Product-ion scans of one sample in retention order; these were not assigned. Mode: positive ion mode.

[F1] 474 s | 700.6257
m/z (Th) | 89.0601 | 117.0882 | 133.0881 | 158.9589 | 161.1245 | 163.0751 | 184.8866 | 232.9012 | 265.1624 | 277.9325 | 285.2857 | 291.2266 | 309.1885 | 313.3101 | 337.1055 | 343.1510 | 344.1514 | 362.7264 | 365.1363 | 365.3970 | 377.2039 | 407.0609 | 459.2801 | 511.4756 | 550.0919 | 683.5322 | 684.5207 | 697.8162
Relative | 15 | 19 | 15 | 17 | 17 | 100 | 18 | 20 | 21 | 18 | 17 | 17 | 19 | 22 | 40 | 47 | 17 | 19 | 27 | 16 | 23 | 18 | 21 | 20 | 19 | 90 | 29 | 17

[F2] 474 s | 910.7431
m/z (Th) | 163.1015 | 173.1542 | 211.1426 | 243.8498 | 254.9958 | 267.1249 | 289.2350 | 306.1413 | 337.0973 | 338.1072 | 355.7739 | 362.8665 | 365.1316 | 504.1415 | 565.0913 | 601.4008 | 688.9633 | 785.0963 | 820.6811 | 873.5822 | 900.6493 | 905.6898 | 906.6917 | 907.7075 | 907.8594 | 908.6848
Relative | 22 | 15 | 24 | 20 | 21 | 27 | 23 | 23 | 23 | 24 | 28 | 23 | 27 | 21 | 23 | 20 | 23 | 25 | 24 | 21 | 24 | 16 | 100 | 68 | 30 | 14

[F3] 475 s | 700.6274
m/z (Th) | 115.1174 | 127.1532 | 131.0680 | 132.9847 | 133.0888 | 163.0785 | 261.1088 | 265.1548 | 278.1348 | 295.1484 | 313.3067 | 337.1050 | 343.1487 | 358.3370 | 392.7997 | 425.3693 | 434.2849 | 469.3503 | 479.3397 | 515.3438 | 538.3441 | 590.1620 | 639.5217 | 654.5649 | 655.2823 | 683.5296 | 684.2541 | 684.5325
Relative | 21 | 20 | 41 | 20 | 48 | 100 | 20 | 26 | 25 | 20 | 21 | 66 | 22 | 32 | 24 | 21 | 27 | 21 | 20 | 26 | 20 | 23 | 22 | 24 | 20 | 49 | 22 | 32

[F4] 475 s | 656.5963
m/z (Th) | 133.0827 | 137.9224 | 155.0875 | 173.1544 | 177.1202 | 210.1068 | 221.1316 | 227.1121 | 233.1805 | 266.1705 | 284.1955 | 293.2251 | 309.1858 | 310.1899 | 313.3108 | 337.1011 | 338.1125 | 339.1162 | 340.1027 | 365.1264 | 411.2192 | 416.2581 | 417.7319 | 456.2031 | 589.4329 | 639.5120 | 640.5075 | 641.5115
Relative | 49 | 23 | 25 | 23 | 32 | 30 | 33 | 31 | 25 | 26 | 33 | 31 | 28 | 26 | 28 | 26 | 54 | 32 | 25 | 26 | 25 | 28 | 32 | 26 | 25 | 100 | 49 | 47

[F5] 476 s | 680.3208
m/z (Th) | 337.1060 | 338.1056 | 365.1372 | 366.1381 | 367.1423
Relative | 55 | 16 | 100 | 38 | 5

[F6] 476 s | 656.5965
m/z (Th) | 128.1505 | 133.0858 | 134.0966 | 141.1606 | 161.1144 | 169.1954 | 175.1300 | 177.1133 | 195.1355 | 249.1657 | 259.9085 | 279.2200 | 302.1677 | 309.1980 | 313.3097 | 337.0989 | 338.1115 | 339.1125 | 357.3383 | 365.1401 | 441.8958 | 459.9518 | 480.2759 | 551.4358 | 611.0345 | 639.5070 | 640.5033 | 653.5004
Relative | 20 | 37 | 25 | 22 | 21 | 20 | 20 | 37 | 22 | 21 | 22 | 27 | 21 | 30 | 34 | 41 | 27 | 47 | 38 | 23 | 21 | 22 | 23 | 26 | 21 | 100 | 62 | 42

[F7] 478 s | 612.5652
m/z (Th) | 105.0691 | 133.0878 | 161.1169 | 173.1282 | 175.0983 | 177.1125 | 203.1338 | 225.2581 | 237.1408 | 254.8879 | 294.1483 | 299.2715 | 311.1885 | 313.3076 | 327.1986 | 337.1060 | 353.2193 | 354.9081 | 357.3340 | 358.3435 | 365.1393 | 371.2295 | 419.3766 | 551.4499 | 595.4773 | 596.4812 | 597.4819 | 609.4381
Relative | 9 | 43 | 9 | 9 | 16 | 28 | 11 | 9 | 10 | 9 | 9 | 9 | 10 | 34 | 9 | 11 | 9 | 9 | 16 | 14 | 20 | 24 | 10 | 15 | 100 | 62 | 20 | 10

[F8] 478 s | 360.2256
m/z (Th) | 105.0334 | 106.0341 | 163.0751 | 164.0777
Relative | 36 | 7 | 100 | 12

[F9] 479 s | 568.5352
m/z (Th) | 97.1019 | 133.0867 | 161.1184 | 175.0931 | 177.1136 | 178.1156 | 194.0538 | 221.1433 | 222.1418 | 223.1534 | 226.9604 | 239.1411 | 250.9041 | 265.1662 | 269.2892 | 309.1884 | 313.3085 | 314.3125 | 327.2015 | 361.0243 | 365.1366 | 407.0407 | 419.3667 | 425.1148 | 445.3881 | 551.4503 | 552.4529 | 553.4529
Relative | 6 | 17 | 6 | 6 | 14 | 7 | 6 | 25 | 10 | 12 | 6 | 6 | 5 | 9 | 11 | 5 | 26 | 12 | 12 | 6 | 11 | 6 | 8 | 6 | 9 | 100 | 75 | 14

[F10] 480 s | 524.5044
m/z (Th) | 99.0798 | 117.0900 | 133.0868 | 155.1815 | 169.1907 | 175.1298 | 177.1121 | 178.1156 | 229.1358 | 239.1472 | 265.1591 | 283.1759 | 284.1690 | 285.1714 | 294.9159 | 313.3048 | 327.1962 | 353.0824 | 357.3365 | 373.9132 | 397.0466 | 418.2802 | 441.3607 | 507.4262 | 508.4241 | 509.4298 | 521.2134 | 522.5898
Relative | 6 | 7 | 14 | 6 | 7 | 6 | 12 | 7 | 6 | 6 | 8 | 17 | 6 | 7 | 6 | 14 | 6 | 8 | 11 | 6 | 7 | 6 | 6 | 100 | 34 | 9 | 10 | 9

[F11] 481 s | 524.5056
m/z (Th) | 107.9726 | 133.0828 | 145.0519 | 155.1741 | 177.1127 | 178.1197 | 179.1254 | 180.1273 | 221.1369 | 225.2536 | 229.1509 | 277.2103 | 283.1711 | 284.1783 | 313.3116 | 314.3220 | 337.2704 | 419.4156 | 425.0410 | 458.9289 | 491.3669 | 492.3634 | 507.4264 | 508.4313 | 509.4305 | 519.8730 | 521.2109 | 522.2236
Relative | 6 | 15 | 6 | 6 | 13 | 9 | 7 | 5 | 10 | 5 | 10 | 6 | 33 | 10 | 10 | 5 | 6 | 6 | 7 | 6 | 5 | 5 | 100 | 47 | 7 | 5 | 7 | 8

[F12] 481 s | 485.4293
m/z (Th) | 102.0606 | 141.1142 | 142.1169 | 179.0003 | 239.2395 | 279.8781 | 283.1806 | 295.0491 | 325.2787 | 329.1268 | 339.1132 | 376.1542 | 401.0900 | 411.3843 | 416.1118 | 447.1017 | 453.2901 | 463.0952 | 465.4030 | 466.3888 | 471.2859
Relative | 52 | 100 | 38 | 42 | 44 | 38 | 38 | 46 | 38 | 64 | 48 | 48 | 44 | 52 | 44 | 40 | 46 | 38 | 62 | 46 | 38

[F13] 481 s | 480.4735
m/z (Th) | 95.9193 | 111.1125 | 115.0768 | 117.0882 | 133.0877 | 151.0950 | 153.1007 | 168.1135 | 169.1979 | 177.1098 | 178.1103 | 195.1196 | 221.1367 | 232.1280 | 238.9045 | 239.1488 | 240.1520 | 287.0210 | 313.3063 | 337.0998 | 357.3344 | 365.1401 | 419.3646 | 435.3722 | 437.8634 | 463.3994 | 464.3977 | 465.4032
Relative | 7 | 8 | 11 | 7 | 30 | 11 | 7 | 7 | 9 | 9 | 9 | 7 | 15 | 7 | 7 | 43 | 7 | 9 | 16 | 7 | 15 | 7 | 5 | 9 | 7 | 100 | 20 | 21

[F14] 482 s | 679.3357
m/z (Th) | 337.1065 | 338.1090 | 339.1122 | 365.1353 | 366.1370 | 367.1451
Relative | 51 | 8 | 6 | 100 | 26 | 7

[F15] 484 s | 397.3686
m/z (Th) | 124.9945 | 177.9779 | 195.1245 | 199.9137 | 313.2193 | 337.1138 | 352.3026 | 357.0090 | 395.3653
Relative | 78 | 70 | 74 | 74 | 100 | 70 | 70 | 74 | 70

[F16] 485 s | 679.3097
m/z (Th) | 337.1053 | 338.1095 | 365.1356 | 366.1400
Relative | 45 | 8 | 100 | 15

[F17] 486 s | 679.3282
m/z (Th) | 337.1048 | 338.1068 | 365.1356 | 366.1393 | 367.1406
Relative | 51 | 13 | 100 | 26 | 13

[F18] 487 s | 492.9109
m/z (Th) | 115.0725 | 115.1112 | 117.0902 | 173.1540 | 212.1810 | 214.1543 | 231.1953 | 239.1535 | 243.1751 | 244.1696 | 272.1998 | 273.1964 | 299.2509 | 301.2196 | 417.8048 | 447.2901 | 473.3576 | 481.8716 | 482.3738 | 482.8828 | 482.9360 | 483.3778 | 484.3495 | 484.8485 | 485.3462 | 490.3849 | 490.8905 | 491.3855
Relative | 17 | 36 | 22 | 100 | 16 | 22 | 46 | 14 | 35 | 18 | 14 | 14 | 30 | 15 | 15 | 16 | 15 | 50 | 54 | 24 | 17 | 25 | 79 | 75 | 23 | 34 | 28 | 24

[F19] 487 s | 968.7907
m/z (Th) | 117.0903 | 125.0567 | 159.1369 | 173.1517 | 175.1562 | 203.1027 | 284.9567 | 290.2434 | 337.0967 | 363.2832 | 365.1367 | 365.2640 | 366.2830 | 562.3635 | 581.4903 | 623.3248 | 624.3307 | 640.4146 | 692.0090 | 711.5487 | 763.4161 | 949.0027 | 951.3560 | 963.7527 | 964.7389 | 965.7344 | 966.7450 | 967.2494
Relative | 34 | 32 | 26 | 28 | 32 | 30 | 34 | 26 | 26 | 25 | 20 | 30 | 33 | 26 | 28 | 39 | 22 | 25 | 25 | 30 | 30 | 36 | 26 | 32 | 63 | 100 | 41 | 30

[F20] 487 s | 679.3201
m/z (Th) | 337.1055 | 338.1087 | 365.1367 | 366.1379 | 367.1388
Relative | 43 | 16 | 100 | 30 | 8

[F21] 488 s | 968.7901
m/z (Th) | 233.0832 | 239.9659 | 271.1956 | 337.1078 | 338.1145 | 347.2750 | 365.1248 | 385.1378 | 517.0889 | 527.3432 | 560.7939 | 611.9390 | 629.3386 | 655.8091 | 767.7455 | 853.6123 | 963.7279 | 963.7792 | 965.7284 | 965.9109 | 966.7571
Relative | 61 | 56 | 100 | 58 | 64 | 56 | 53 | 64 | 56 | 58 | 53 | 61 | 56 | 44 | 53 | 53 | 97 | 50 | 44 | 53 | 50

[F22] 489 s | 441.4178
m/z (Th) | 91.0562 | 109.0993 | 111.1251 | 121.0954 | 122.1061 | 123.1174 | 125.0966 | 131.0907 | 135.0745 | 135.1161 | 136.8363 | 142.1145 | 149.0957 | 159.1168 | 163.1446 | 175.0273 | 177.1643 | 220.9373 | 254.1963 | 283.1839 | 291.2094 | 376.8794 | 420.2261 | 425.3689
Relative | 73 | 59 | 70 | 54 | 62 | 81 | 59 | 57 | 51 | 65 | 62 | 57 | 65 | 100 | 65 | 65 | 57 | 54 | 65 | 68 | 59 | 59 | 57 | 89

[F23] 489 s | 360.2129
m/z (Th) | 105.0334 | 106.0358 | 163.0755 | 164.0790
Relative | 35 | 5 | 100 | 12

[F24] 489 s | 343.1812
m/z (Th) | 104.9978 | 105.0329 | 106.0353 | 163.0759 | 164.0780 | 174.0764 | 218.1975 | 317.1545 | 340.3846 | 341.3903
Relative | 8 | 63 | 17 | 100 | 19 | 9 | 8 | 7 | 6 | 5

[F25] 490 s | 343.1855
m/z (Th) | 105.0334 | 106.0415 | 163.0756 | 164.0791 | 177.1106
Relative | 27 | 4 | 100 | 11 | 5

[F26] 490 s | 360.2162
m/z (Th) | 105.0330 | 106.0345 | 163.0758 | 164.0781
Relative | 36 | 5 | 100 | 10

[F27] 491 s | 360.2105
m/z (Th) | 105.0335 | 163.0756 | 164.0788
Relative | 47 | 100 | 19

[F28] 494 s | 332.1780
m/z (Th) | 105.0338 | 106.0372 | 121.0998 | 149.0595 | 150.0619 | 151.0682 | 297.0950 | 313.2965
Relative | 31 | 10 | 5 | 100 | 20 | 4 | 5 | 4

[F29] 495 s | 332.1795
m/z (Th) | 105.0336 | 148.8502 | 149.0600 | 150.0634 | 151.0633 | 210.1183 | 216.1409
Relative | 15 | 4 | 100 | 10 | 4 | 5 | 5

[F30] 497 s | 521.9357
m/z (Th) | 115.1130 | 117.0927 | 173.1524 | 175.1340 | 231.1970 | 232.1941 | 233.1750 | 234.1743 | 243.1802 | 255.1642 | 269.7205 | 273.6996 | 301.7187 | 330.2317 | 356.7761 | 365.1352 | 405.3194 | 510.8896 | 511.3994 | 511.8990 | 512.4005 | 513.3718 | 513.8676 | 514.3786 | 514.8856 | 519.4067 | 519.9085 | 520.4071
Relative | 17 | 12 | 29 | 28 | 31 | 15 | 15 | 12 | 13 | 16 | 33 | 13 | 14 | 16 | 21 | 12 | 13 | 72 | 67 | 26 | 20 | 100 | 43 | 13 | 13 | 56 | 63 | 38

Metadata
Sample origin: Homo sapiens
Acquired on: maXis
Preparation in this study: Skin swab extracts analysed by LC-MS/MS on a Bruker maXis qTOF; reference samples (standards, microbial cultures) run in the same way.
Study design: Skin swabs from two human subjects were collected over a grid of body sites and time points to map molecules across the skin surface. Beauty products, chemical standards, cosmetic ingredients, human cells and microbe extracts were run as references for molecular networking.
This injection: material: skin swab
Data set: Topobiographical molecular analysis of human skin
